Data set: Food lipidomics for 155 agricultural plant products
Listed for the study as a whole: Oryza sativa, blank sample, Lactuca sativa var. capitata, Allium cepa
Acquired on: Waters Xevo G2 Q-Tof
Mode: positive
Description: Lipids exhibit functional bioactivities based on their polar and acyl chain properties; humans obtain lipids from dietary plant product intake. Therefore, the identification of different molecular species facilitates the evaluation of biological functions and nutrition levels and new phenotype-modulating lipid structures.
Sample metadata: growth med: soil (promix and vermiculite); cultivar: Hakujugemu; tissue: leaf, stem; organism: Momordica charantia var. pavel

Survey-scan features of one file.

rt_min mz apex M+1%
8.89 1217.377 5.7e2 107
8.89 125.113 4.9e2 -
8.89 780.576 4.4e2 -
8.89 874.785 4.1e2 -
8.89 1216.372 4.1e2 -
8.89 993.873 3.9e2 -
8.89 893.815 6.5e2 -
8.89 714.495 6.1e2 -
8.89 1006.905 5.7e2 -
8.89 118.087 5.2e2 -
8.89 139.126 4.2e2 -
8.89 894.562 3.8e2 -
8.89 907.516 3.7e2 -
8.89 693.434 3.7e2 -
8.89 673.585 3.6e2 -
8.90 1022.888 6.7e2 -
8.90 546.508 5.3e2 -
8.90 864.815 5.2e2 -
8.90 700.669 4.7e2 50
8.90 888.807 4.5e2 -
8.90 1006.866 4.3e2 -
8.90 848.777 3.8e2 -
8.91 872.564 9.7e2 -
8.91 832.776 4.9e2 -
8.91 921.851 4.3e2 -
8.91 947.839 3.9e2 -
8.91 825.771 3.3e2 -
8.92 171.150 6.1e2 -
8.92 888.785 4.9e2 -
8.92 546.499 4.9e2 -
8.93 889.771 3.4e2 -
8.95 409.379 7.3e2 -
8.95 930.856 6.2e2 -
8.95 718.534 3.8e2 -
8.96 712.490 8.4e2 67
8.96 111.095 7.0e2 -
8.96 716.531 4.3e2 -
8.97 894.538 6.4e2 -
8.97 129.104 6.3e2 -
8.97 881.738 4.3e2 -
8.97 952.839 3.6e2 -
8.97 897.736 3.5e2 -
8.97 711.467 3.5e2 -
8.97 691.515 3.3e2 -
8.97 151.122 4.8e2 -
8.97 279.159 4.2e2 -
8.97 207.160 4.2e2 -
8.97 906.842 3.9e2 -
8.97 882.758 3.6e2 -
8.98 907.765 7.9e2 65
8.98 852.820 6.2e2 -
8.98 1032.884 5.1e2 -
8.98 1018.912 3.3e2 -
8.99 170.132 1.3e3 -
8.99 693.639 1.0e3 -
8.99 930.847 7.6e2 -
8.99 714.488 6.5e2 -
8.99 790.754 6.0e2 -
8.99 972.855 5.2e2 -
8.99 920.840 5.1e2 -
8.99 881.824 3.3e2 -
8.99 756.547 7.8e2 -
8.99 710.468 6.6e2 -
8.99 998.968 5.8e2 58
8.99 778.541 3.3e2 -
9.00 149.024 1.2e3 -
9.00 675.605 1.1e3 -
9.00 718.655 9.8e2 -
9.00 931.850 8.9e2 -
9.00 427.380 6.5e2 -
9.00 815.741 3.6e2 -
9.00 943.843 1.4e3 -
9.00 945.867 1.3e3 -
9.00 838.790 1.1e3 -
9.00 712.500 1.0e3 -
9.00 183.150 7.0e2 -
9.00 719.648 6.1e2 70
9.00 706.642 3.8e2 -
9.00 158.156 3.3e2 -
9.01 536.450 9.8e2 -
9.01 872.572 9.3e2 -
9.01 993.863 4.2e2 -
9.01 716.515 3.9e2 -
9.01 954.840 1.1e3 -
9.01 718.644 8.0e2 -
9.01 1018.894 6.2e2 53
9.01 301.214 5.7e2 -
9.01 917.817 4.9e2 -
9.01 395.384 4.8e2 -
9.01 392.289 4.3e2 -
9.01 237.182 3.5e2 -
9.02 816.743 6.5e2 -
9.02 919.834 4.6e2 -
9.02 812.801 4.4e2 -
9.02 994.864 7.3e2 -
9.02 852.809 7.0e2 -
9.02 881.618 4.6e2 -
9.02 689.473 3.5e2 -
9.03 395.365 1.2e3 -
9.03 893.538 7.1e2 -
